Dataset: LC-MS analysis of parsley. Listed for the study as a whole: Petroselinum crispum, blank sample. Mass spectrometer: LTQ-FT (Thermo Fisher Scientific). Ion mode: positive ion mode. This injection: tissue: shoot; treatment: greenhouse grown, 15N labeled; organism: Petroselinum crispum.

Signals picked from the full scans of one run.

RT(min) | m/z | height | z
49.12 | 549.1250 | 2.5e4 | -
49.16 | 1361.2378 | 6.5e4 | 1
49.16 | 526.2102 | 4.9e4 | -
49.16 | 650.0179 | 4.9e4 | -
49.16 | 480.4541 | 3.5e4 | -
49.16 | 565.1204 | 2.6e4 | 1
49.19 | 613.9406 | 3.4e4 | -
49.22 | 683.2437 | 3.7e4 | -
49.22 | 467.0958 | 3.4e4 | -
49.22 | 1105.0111 | 2.7e4 | -
49.24 | 551.1409 | 1.2e5 | 1
49.24 | 523.3490 | 6.7e4 | 1
49.24 | 736.7040 | 3.9e4 | -
49.24 | 460.3122 | 3.4e4 | -
49.24 | 700.2105 | 2.8e4 | 1
49.27 | 874.3009 | 9.6e4 | 1
49.27 | 393.1186 | 8.8e4 | 1
49.27 | 526.2247 | 5.9e4 | -
49.27 | 474.1979 | 5.1e4 | 1
49.27 | 613.9258 | 4.5e4 | -
49.27 | 480.4670 | 4.2e4 | -
49.27 | 464.2498 | 4.2e4 | 1
49.27 | 690.6627 | 3.9e4 | -
49.27 | 446.1578 | 3.8e4 | -
49.27 | 728.3456 | 3.8e4 | -
49.27 | 488.1773 | 3.4e4 | 1
49.27 | 466.2656 | 2.9e4 | -
49.27 | 684.2462 | 2.7e4 | -
49.27 | 409.2902 | 2.6e4 | -
49.27 | 502.3109 | 2.3e4 | -
49.30 | 581.6064 | 5.6e4 | -
49.30 | 613.9167 | 4.3e4 | -
49.30 | 480.4599 | 3.7e4 | -
49.30 | 690.6507 | 3.6e4 | -
49.30 | 736.6898 | 3.4e4 | -
49.30 | 677.1938 | 3.3e4 | 1
49.30 | 850.0229 | 2.6e4 | -
49.30 | 497.1148 | 2.6e4 | -
49.33 | 650.0268 | 4.7e4 | -
49.33 | 552.5275 | 3.3e4 | -
49.33 | 682.1280 | 2.6e4 | -
49.36 | 643.2164 | 3.1e4 | 1
49.39 | 581.5957 | 4.7e4 | -
49.39 | 613.9078 | 3.9e4 | -
49.39 | 510.2552 | 3.1e4 | -
49.39 | 696.3758 | 2.5e4 | 1
49.42 | 464.2499 | 3.5e4 | -
49.42 | 724.4532 | 2.7e4 | 1
49.42 | 521.3330 | 2.6e4 | -
49.45 | 661.3844 | 1.1e5 | 1
49.45 | 339.7086 | 4.0e4 | 2
49.45 | 717.3505 | 4.0e4 | 1
49.45 | 538.3597 | 3.0e4 | -
49.48 | 651.1368 | 1.0e5 | 1
49.48 | 581.5832 | 4.1e4 | -
49.48 | 526.1939 | 3.9e4 | -
49.48 | 650.0027 | 3.6e4 | -
49.48 | 331.1950 | 3.2e4 | -
49.48 | 690.6235 | 2.7e4 | -
49.48 | 736.6632 | 2.7e4 | -
49.48 | 339.7082 | 2.4e4 | 2
49.51 | 436.2181 | 2.6e4 | -
49.53 | 608.3684 | 3.9e4 | 1
49.53 | 1301.3097 | 3.1e4 | 1
49.53 | 596.2562 | 2.7e4 | -
49.56 | 1417.3222 | 1.1e5 | 1
49.56 | 650.0252 | 3.3e4 | -
49.60 | 681.2715 | 7.0e4 | 1
49.60 | 581.6098 | 3.4e4 | -
49.63 | 1387.3093 | 7.3e4 | 1
49.63 | 1165.2910 | 3.5e4 | 1
49.63 | 183.0863 | 3.4e4 | -
49.63 | 526.2314 | 2.8e4 | -
49.66 | 737.1715 | 4.0e4 | -
49.66 | 581.6020 | 3.6e4 | -
49.66 | 613.9162 | 3.0e4 | -
49.73 | 584.2560 | 8.8e4 | 1
49.73 | 425.0931 | 4.4e4 | 1
49.73 | 607.1671 | 4.4e4 | 1
49.73 | 513.1610 | 2.6e4 | -
49.76 | 440.2495 | 3.9e4 | 1
49.76 | 526.2037 | 3.4e4 | -
49.79 | 690.6392 | 2.4e4 | -
49.82 | 530.1876 | 5.7e4 | 1
49.82 | 995.3061 | 4.9e4 | 1
49.82 | 581.5814 | 3.7e4 | -
49.82 | 526.1936 | 3.4e4 | -
49.82 | 476.2496 | 3.0e4 | -
49.82 | 480.4352 | 2.4e4 | -
49.85 | 545.2029 | 5.2e4 | 1
49.85 | 650.0339 | 3.2e4 | -
49.85 | 654.2986 | 3.1e4 | 1
49.85 | 483.1352 | 2.6e4 | -
49.85 | 472.1453 | 2.5e4 | -
49.85 | 480.4678 | 2.4e4 | -
49.92 | 361.7216 | 7.8e4 | 2
49.92 | 353.2084 | 5.2e4 | 2
49.92 | 379.2403 | 5.0e4 | 2
49.92 | 705.4106 | 4.6e4 | 1
49.92 | 510.2553 | 2.7e4 | -
